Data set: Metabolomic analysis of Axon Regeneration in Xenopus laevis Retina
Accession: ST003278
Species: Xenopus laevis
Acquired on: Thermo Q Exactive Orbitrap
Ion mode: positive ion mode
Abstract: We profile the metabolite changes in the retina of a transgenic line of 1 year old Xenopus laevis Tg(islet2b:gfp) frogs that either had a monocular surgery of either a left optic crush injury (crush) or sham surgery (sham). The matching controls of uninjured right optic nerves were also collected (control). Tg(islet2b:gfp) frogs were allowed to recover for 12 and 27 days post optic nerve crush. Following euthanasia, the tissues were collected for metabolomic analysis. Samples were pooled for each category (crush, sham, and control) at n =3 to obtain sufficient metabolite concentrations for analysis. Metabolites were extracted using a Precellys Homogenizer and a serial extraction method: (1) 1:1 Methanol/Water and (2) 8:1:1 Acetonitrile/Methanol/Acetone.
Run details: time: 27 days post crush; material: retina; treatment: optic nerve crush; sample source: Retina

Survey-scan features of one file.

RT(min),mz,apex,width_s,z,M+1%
1.98,374.341,2.2e5,4,-,-
1.98,143.118,2.2e5,5,-,-
1.98,157.170,2.2e5,4,-,-
1.98,172.169,2.2e5,5,-,-
1.98,314.305,2.1e5,4,-,-
1.98,212.143,2.1e5,4,-,-
1.98,438.378,2.1e5,4,-,-
1.98,212.201,2.1e5,4,-,-
1.98,569.313,2.1e5,4,-,-
1.98,285.290,2.1e5,4,-,-
1.98,468.389,2.1e5,4,-,-
1.98,564.395,2.1e5,4,-,-
1.98,474.291,2.0e5,4,1,7
1.98,424.362,2.0e5,4,-,-
1.98,302.284,2.0e5,4,-,-
1.98,317.049,2.0e5,4,-,-
1.98,109.076,1.9e5,4,-,-
1.98,556.441,1.9e5,4,-,-
1.98,139.050,1.9e5,5,-,-
1.98,122.096,1.9e5,4,-,-
1.98,509.287,1.9e5,4,-,-
1.98,336.274,1.9e5,4,-,-
1.98,460.275,1.9e5,4,-,-
1.98,335.130,1.9e5,4,-,-
1.98,430.388,1.8e5,5,-,-
1.98,330.315,1.8e5,4,-,-
1.98,184.169,1.8e5,4,-,-
1.98,796.540,1.8e5,4,-,-
1.98,202.180,1.8e5,4,-,-
1.98,117.102,1.8e5,7,-,-
1.98,394.352,1.8e5,4,-,-
1.98,511.084,1.7e5,4,-,-
1.98,186.185,1.7e5,5,-,-
1.98,179.063,1.7e5,4,-,-
1.98,444.331,1.7e5,4,-,-
1.98,449.286,1.7e5,4,-,-
1.98,183.149,1.7e5,5,-,-
1.98,169.170,1.7e5,4,-,-
1.98,280.299,1.7e5,4,-,-
1.98,372.258,1.7e5,4,-,-
1.98,318.292,1.7e5,5,-,-
1.98,178.122,1.7e5,4,-,-
1.98,498.399,1.7e5,4,-,-
1.98,434.312,1.7e5,4,-,-
1.98,193.181,1.7e5,5,-,-
1.98,254.284,1.6e5,4,-,-
1.98,242.284,1.6e5,4,-,-
1.98,200.201,1.6e5,5,-,-
1.98,454.373,1.6e5,4,-,-
1.98,625.391,1.6e5,4,1,50
1.98,172.133,1.6e5,4,-,-
1.98,410.347,1.6e5,4,-,-
1.98,287.146,1.6e5,4,-,-
1.98,190.159,1.6e5,4,-,-
1.98,116.143,1.6e5,4,-,-
1.98,479.358,1.6e5,4,-,-
1.98,200.237,1.6e5,4,-,-
1.98,108.081,1.6e5,4,-,-
1.98,87.092,1.5e5,4,-,-
1.98,713.421,1.5e5,4,-,-
1.98,176.139,1.5e5,5,-,-
1.98,289.141,1.5e5,5,-,-
1.98,415.302,1.5e5,4,-,-
1.98,398.241,1.5e5,5,-,-
1.98,336.310,1.5e5,5,-,-
1.98,576.432,1.5e5,5,-,-
1.98,158.190,1.5e5,4,-,-
1.98,358.258,1.5e5,4,-,-
1.98,443.333,1.4e5,4,-,-
1.98,590.425,1.4e5,4,-,-
1.98,479.095,1.4e5,4,-,-
1.98,460.253,1.4e5,4,-,-
1.98,176.143,1.4e5,4,-,-
1.98,320.294,1.4e5,5,-,-
1.98,425.286,1.4e5,5,-,-
1.98,181.170,1.4e5,4,-,-
1.98,91.055,1.4e5,5,-,-
1.98,648.379,1.4e5,4,-,-
1.98,214.181,1.4e5,4,-,-
1.98,378.197,1.3e5,4,-,-
1.98,487.359,1.3e5,4,-,-
1.98,440.357,1.3e5,4,-,-
1.98,570.456,1.3e5,4,-,-
1.98,328.320,1.3e5,4,-,-
1.98,131.118,1.3e5,9,-,-
1.98,340.320,1.3e5,7,-,-
1.98,286.201,1.3e5,4,-,-
1.98,233.201,1.3e5,5,-,-
1.98,380.336,1.3e5,4,-,-
1.98,368.352,1.3e5,6,-,-
1.98,106.087,1.3e5,4,-,-
1.98,354.409,1.3e5,5,-,-
2.14,342.101,1.3e5,7,-,-
2.16,550.271,1.3e5,6,1,39
2.18,97.076,1.0e6,5,1,6
2.18,87.100,8.3e5,3,-,-
2.18,102.128,4.8e5,5,-,-
2.18,85.077,2.8e5,4,-,-
2.18,103.095,2.1e5,3,-,-
2.18,105.104,1.4e5,4,-,-
2.18,557.178,1.3e5,6,1,40
2.19,205.079,1.1e6,5,1,11
2.19,360.362,1.1e6,6,1,27
2.19,272.185,1.1e6,6,1,16
2.19,125.107,1.1e6,5,1,7
2.19,217.104,9.4e5,5,1,10
2.19,352.182,9.1e5,6,1,21
2.19,256.299,8.9e5,5,1,15
2.19,282.315,8.8e5,5,1,16
2.19,324.151,8.3e5,6,1,22
2.19,277.114,7.9e5,5,1,20
2.19,272.258,7.8e5,5,1,16
2.19,391.193,7.7e5,6,1,28
2.19,273.167,7.6e5,6,1,13
2.19,141.102,7.0e5,5,1,10
2.19,300.326,6.5e5,5,1,22
2.19,130.159,6.4e5,6,1,7
2.19,139.123,6.1e5,5,1,8
2.19,133.076,5.7e5,5,1,8
2.19,167.154,5.6e5,5,1,11
2.19,141.138,5.6e5,5,1,8
2.19,198.097,5.5e5,5,-,-
2.19,261.130,5.4e5,5,1,9
2.19,118.123,5.3e5,5,-,-
2.19,360.237,5.2e5,6,1,19
2.19,182.129,5.1e5,5,1,9
2.19,118.086,4.7e5,5,-,-
2.19,305.156,4.5e5,6,-,-
2.19,300.201,4.5e5,7,1,16
2.19,344.227,3.9e5,7,1,19
2.19,256.175,3.8e5,6,1,11
2.19,153.138,3.8e5,5,-,-
2.19,169.133,3.8e5,5,-,-
2.19,388.253,3.7e5,7,1,16
2.19,182.190,3.6e5,6,1,10
2.19,228.232,3.6e5,6,1,14
2.19,389.177,3.4e5,6,1,23
2.19,346.310,3.4e5,6,1,29
2.19,278.067,3.3e5,4,2,29
2.19,296.294,3.3e5,5,1,20
2.19,371.092,3.2e5,6,1,27
2.19,214.181,3.2e5,5,-,-
2.19,186.149,3.2e5,5,-,-
2.19,368.424,3.2e5,6,1,35
2.19,127.123,3.1e5,5,-,-
2.19,160.133,3.1e5,5,-,-
2.19,100.112,3.1e5,5,-,-
2.19,129.102,3.1e5,4,-,-
2.19,188.164,3.0e5,5,-,-
2.19,142.159,3.0e5,5,-,-
2.19,116.107,2.9e5,5,-,-
2.19,331.208,2.9e5,5,-,-
2.19,196.206,2.8e5,7,1,14
2.19,301.075,2.8e5,4,-,-
2.19,224.175,2.8e5,5,-,-
2.19,215.125,2.8e5,5,-,-
2.19,195.122,2.7e5,5,-,-
2.19,119.118,2.7e5,5,-,-
2.19,387.086,2.6e5,6,1,21
2.19,193.133,2.6e5,6,-,-
2.19,608.384,2.6e5,7,1,30
2.19,212.149,2.5e5,5,-,-
2.19,282.191,2.4e5,7,-,-
2.19,251.185,2.4e5,5,-,-
2.19,155.144,2.3e5,4,-,-
2.19,288.289,2.2e5,6,1,18
2.19,173.078,2.2e5,6,-,-
2.19,349.183,2.2e5,6,1,16
2.19,375.161,2.1e5,6,1,25
2.19,312.289,2.1e5,5,1,21
2.19,365.157,2.1e5,6,-,-
2.19,330.311,2.1e5,6,-,-
2.19,233.078,2.1e5,5,-,-
2.19,240.180,2.1e5,6,-,-
2.19,277.104,2.1e5,6,-,-
2.19,321.130,2.0e5,5,1,36
2.19,488.357,2.0e5,7,1,32
2.19,155.154,2.0e5,5,-,-
2.19,95.061,2.0e5,5,-,-
2.19,203.175,2.0e5,5,-,-
2.19,641.365,1.9e5,6,1,35
2.19,342.336,1.9e5,5,-,-
2.19,527.311,1.9e5,6,1,35
2.19,326.377,1.9e5,6,-,-
2.19,495.090,1.9e5,6,1,33
2.19,244.227,1.9e5,6,-,-
2.19,313.198,1.9e5,6,-,-
2.19,300.289,1.8e5,6,-,-
2.19,196.144,1.8e5,4,-,-
2.19,312.362,1.8e5,6,1,23
2.19,198.185,1.8e5,5,-,-
2.19,393.209,1.7e5,6,-,-
2.19,81.045,1.7e5,5,-,-
2.19,453.209,1.7e5,6,-,-
2.19,597.339,1.7e5,6,1,38
2.19,405.052,1.6e5,6,-,-
2.19,308.242,1.6e5,7,-,-
2.19,409.183,1.6e5,6,-,-
2.19,228.102,1.6e5,5,-,-
2.19,340.393,1.6e5,6,1,27
2.19,114.128,1.6e5,5,-,-
2.19,226.951,1.6e5,5,-,-
2.19,90.977,1.6e5,5,-,-
2.19,114.105,1.6e5,5,-,-
2.19,156.042,1.5e5,5,-,-
2.19,277.077,1.5e5,5,-,-
2.19,270.279,1.5e5,5,-,-
2.19,158.154,1.5e5,5,-,-
2.19,553.313,1.4e5,6,1,33
2.19,268.211,1.4e5,7,-,-
2.19,180.059,1.4e5,5,-,-
2.19,437.235,1.4e5,7,-,-
2.19,421.316,1.4e5,6,1,29
2.19,460.268,1.4e5,6,1,30
2.19,123.079,1.4e5,5,-,-
2.19,428.373,1.4e5,6,-,-
2.19,314.305,1.3e5,5,-,-
2.19,228.268,1.3e5,5,-,-
2.19,150.128,1.3e5,5,-,-
2.19,511.085,1.3e5,6,1,30
2.19,174.149,1.3e5,4,-,-
2.19,285.290,1.3e5,5,-,-
2.19,497.235,1.3e5,6,-,-
2.19,685.391,1.3e5,6,1,34
2.19,140.068,1.3e5,5,-,-
2.19,318.279,1.3e5,6,-,-
2.21,202.180,2.3e5,6,-,-
2.21,178.134,1.5e5,5,-,-
2.21,200.166,1.4e5,4,-,-
2.30,324.150,7.9e5,6,1,24
2.30,308.242,1.9e5,6,-,-
2.30,836.520,1.6e5,7,1,63
2.30,240.180,1.5e5,7,-,-
2.30,268.211,1.5e5,5,-,-
2.30,342.101,1.4e5,5,-,-
2.33,205.079,1.1e6,6,1,11
2.33,217.104,1.1e6,6,1,9
2.33,141.138,1.1e6,5,-,-
2.33,273.167,1.1e6,6,1,15
2.33,272.185,1.0e6,6,1,13
2.33,89.116,1.0e6,5,-,-
2.33,391.192,9.9e5,6,1,21
2.33,79.990,9.7e5,6,-,-
2.33,202.180,9.6e5,4,1,10
2.33,139.123,9.5e5,5,1,10
2.33,352.182,9.4e5,6,1,21
2.33,272.258,9.2e5,6,1,16
2.33,136.112,9.1e5,4,-,-
2.33,118.086,9.1e5,5,-,-
2.33,116.107,8.1e5,4,-,-
2.33,261.130,8.1e5,5,-,-
2.33,305.156,7.5e5,5,1,10
2.33,346.310,7.5e5,5,1,27
2.33,160.133,7.3e5,4,-,-
2.33,368.424,7.3e5,5,1,27
2.33,130.159,7.2e5,5,1,6
2.33,182.129,7.2e5,5,-,-
2.33,119.118,6.8e5,4,-,-
2.33,133.076,6.5e5,5,-,-
2.33,296.294,6.5e5,5,1,19
2.33,620.436,6.5e5,6,1,36
2.33,142.159,6.2e5,5,-,-
2.33,127.123,6.2e5,4,-,-
2.33,81.045,6.1e5,4,-,-
2.33,278.067,5.9e5,5,2,35
2.33,169.133,5.9e5,5,-,-
2.33,331.208,5.9e5,5,1,17
2.33,576.409,5.9e5,6,1,32
2.33,371.091,5.8e5,6,1,33
2.33,123.079,5.7e5,4,-,-
2.33,178.134,5.7e5,5,-,-
2.33,300.201,5.7e5,6,1,13
2.33,532.383,5.4e5,6,1,26
2.33,155.144,5.4e5,4,-,-
2.33,256.175,5.3e5,6,1,14
2.33,312.289,5.2e5,6,-,-
2.33,664.462,5.2e5,6,1,34
2.33,641.365,5.1e5,4,1,39
2.33,597.339,5.1e5,5,1,35
2.33,198.097,5.1e5,6,-,-
2.33,153.138,5.1e5,5,-,-
2.33,101.108,5.0e5,5,-,-
2.33,387.086,4.9e5,6,1,31
2.33,389.177,4.9e5,6,1,28
2.33,186.149,4.8e5,5,-,-
2.33,99.092,4.8e5,5,-,-
2.33,108.081,4.8e5,5,-,-
2.33,342.336,4.7e5,6,1,22
2.33,488.357,4.5e5,6,1,28
2.33,251.185,4.4e5,4,-,-
2.33,188.164,4.4e5,5,-,-
2.33,553.313,4.4e5,5,1,35
2.33,365.157,4.3e5,6,-,-
2.33,301.075,4.3e5,7,-,-
2.33,685.391,4.1e5,5,1,45
2.33,277.104,4.1e5,7,-,-
2.33,348.325,4.1e5,5,1,19
2.33,224.175,4.0e5,6,-,-
2.33,228.232,4.0e5,6,-,-
2.33,326.377,4.0e5,6,1,21
2.33,708.488,3.9e5,6,-,-
2.33,495.090,3.9e5,6,1,44
2.33,321.130,3.9e5,5,1,16
2.33,312.362,3.8e5,5,-,-
2.33,409.183,3.8e5,6,-,-
2.33,106.065,3.8e5,4,-,-
2.33,349.183,3.7e5,5,-,-
2.33,129.102,3.6e5,5,-,-
2.33,195.122,3.6e5,5,-,-
2.33,196.206,3.6e5,6,-,-
2.33,214.181,3.5e5,6,-,-
2.33,405.052,3.3e5,5,1,36
2.33,270.279,3.3e5,5,-,-
2.33,340.393,3.2e5,4,1,11
2.33,318.279,3.2e5,6,-,-
2.33,193.133,3.2e5,6,-,-
2.33,114.128,3.2e5,4,-,-
2.33,453.209,3.2e5,5,-,-
2.33,203.175,3.2e5,5,-,-
2.33,314.305,3.1e5,6,-,-
2.33,155.154,3.1e5,5,-,-
2.33,212.149,3.0e5,6,-,-
2.33,114.105,3.0e5,4,-,-
2.33,527.311,3.0e5,6,1,26
2.33,174.149,3.0e5,6,-,-
2.33,122.097,2.9e5,5,-,-
2.33,158.154,2.9e5,4,-,-
2.33,233.078,2.8e5,5,-,-
2.33,313.198,2.8e5,6,-,-
2.33,497.235,2.8e5,5,-,-
2.33,375.161,2.7e5,6,-,-
2.33,150.128,2.7e5,5,-,-
2.33,493.313,2.7e5,6,1,38
2.33,511.085,2.7e5,6,1,29
2.33,318.292,2.7e5,7,-,-
2.33,752.514,2.6e5,5,1,42
2.33,729.417,2.6e5,5,1,34
2.33,109.076,2.6e5,4,-,-
2.33,479.095,2.6e5,6,-,-
2.33,200.166,2.6e5,4,-,-
2.33,228.268,2.5e5,6,-,-
2.33,302.284,2.5e5,6,-,-
2.33,652.410,2.5e5,6,1,34
2.33,537.339,2.5e5,5,1,16
2.33,215.125,2.4e5,7,-,-
2.33,393.209,2.4e5,6,-,-
2.33,393.285,2.4e5,6,-,-
2.33,330.311,2.3e5,6,1,23
2.33,330.315,2.3e5,6,-,-
2.33,140.068,2.3e5,4,-,-
2.33,254.284,2.3e5,3,-,-
2.33,388.393,2.3e5,5,-,-
2.33,196.144,2.3e5,7,-,-
2.33,280.299,2.3e5,6,-,-
2.33,300.289,2.3e5,6,-,-
2.33,374.341,2.3e5,5,-,-
2.33,509.287,2.2e5,6,-,-
2.33,172.169,2.2e5,4,-,-
2.33,226.951,2.2e5,5,-,-
2.33,117.102,2.2e5,4,-,-
2.33,272.294,2.2e5,6,-,-
2.33,116.144,2.2e5,3,-,-
2.33,198.185,2.1e5,7,-,-
2.33,557.178,2.1e5,6,1,37
2.33,773.444,2.1e5,5,-,-
2.33,186.185,2.1e5,6,-,-
2.33,156.042,2.0e5,7,-,-
2.33,541.261,2.0e5,6,-,-
2.33,144.138,2.0e5,6,-,-
2.33,180.059,2.0e5,8,-,-
2.33,288.289,2.0e5,6,-,-
2.33,581.365,2.0e5,6,1,38
2.33,421.316,2.0e5,5,-,-
2.33,193.181,2.0e5,3,-,-
2.33,838.538,2.0e5,5,1,46
2.33,129.139,1.9e5,5,-,-
2.33,176.139,1.9e5,5,-,-
2.33,244.227,1.9e5,6,-,-
2.33,270.315,1.9e5,6,-,-
2.33,204.140,1.9e5,5,-,-
2.33,320.294,1.9e5,4,-,-
2.33,120.081,1.9e5,4,-,-
2.33,368.352,1.8e5,6,-,-
2.33,176.143,1.8e5,5,-,-
2.33,140.143,1.8e5,5,-,-
2.33,197.165,1.8e5,5,-,-
2.33,178.122,1.8e5,4,-,-
2.33,200.201,1.8e5,3,-,-
2.33,106.087,1.8e5,4,-,-
2.33,165.138,1.8e5,5,-,-
2.33,449.287,1.8e5,4,-,-
2.33,228.101,1.8e5,7,-,-
2.33,239.148,1.8e5,5,-,-
2.33,629.313,1.7e5,6,-,-
2.33,328.320,1.7e5,4,-,-
2.33,625.391,1.7e5,7,-,-
2.33,91.055,1.7e5,5,-,-
2.33,526.430,1.6e5,6,-,-
2.33,585.287,1.6e5,7,-,-
2.33,460.268,1.6e5,6,-,-
